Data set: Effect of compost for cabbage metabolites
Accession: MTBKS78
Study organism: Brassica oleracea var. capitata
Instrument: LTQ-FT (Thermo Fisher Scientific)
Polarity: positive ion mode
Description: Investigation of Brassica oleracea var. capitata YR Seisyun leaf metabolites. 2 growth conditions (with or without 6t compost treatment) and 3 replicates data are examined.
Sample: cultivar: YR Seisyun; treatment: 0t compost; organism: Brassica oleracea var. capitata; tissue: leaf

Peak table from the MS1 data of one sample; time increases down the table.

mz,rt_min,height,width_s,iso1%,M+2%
1495.768,6.95,3.1e4,38,-,-
188.016,6.95,1.5e4,106,-,-
381.078,6.98,2.7e4,5,-,-
147.076,7.04,2.5e4,8,-,-
381.035,7.04,1.9e4,25,-,-
376.046,7.04,1.1e4,119,-,-
382.028,7.08,1.4e4,15,-,-
266.232,7.11,2.8e4,13,-,-
323.069,7.11,2.1e4,27,-,-
379.038,7.14,4.5e4,13,-,-
1139.650,7.17,4.2e4,33,-,-
249.206,7.17,2.6e4,7,-,-
380.022,7.17,1.8e4,21,-,-
147.076,7.20,2.5e4,15,-,-
612.207,7.20,1.9e4,20,-,-
379.029,7.20,8.4e3,7,-,-
379.038,7.23,4.2e4,15,-,-
381.079,7.23,3.4e4,18,-,-
236.184,7.26,2.7e4,21,-,-
223.537,7.26,1.6e4,34,-,-
410.037,7.30,1.8e4,8,-,-
1101.736,7.36,8.4e3,18,-,-
381.079,7.39,2.2e4,17,-,-
249.206,7.42,2.4e4,23,-,-
381.035,7.42,1.5e4,35,-,-
147.076,7.45,2.4e4,19,-,-
1123.676,7.45,1.8e4,17,-,-
188.019,7.45,1.5e4,73,-,-
469.353,7.45,1.1e4,19,-,-
610.210,7.48,1.5e4,32,-,-
641.269,7.48,1.3e4,37,-,-
610.273,7.53,1.8e4,126,-,-
189.017,7.53,8.6e3,25,-,-
150.058,7.56,2.2e4,15,-,-
391.284,7.56,9.8e3,48,-,-
242.087,7.59,1.4e4,9,-,-
230.988,7.59,1.1e4,31,-,-
405.196,7.59,9.5e3,18,-,-
266.232,7.65,3.8e4,84,-,-
230.990,7.65,3.2e4,5,-,-
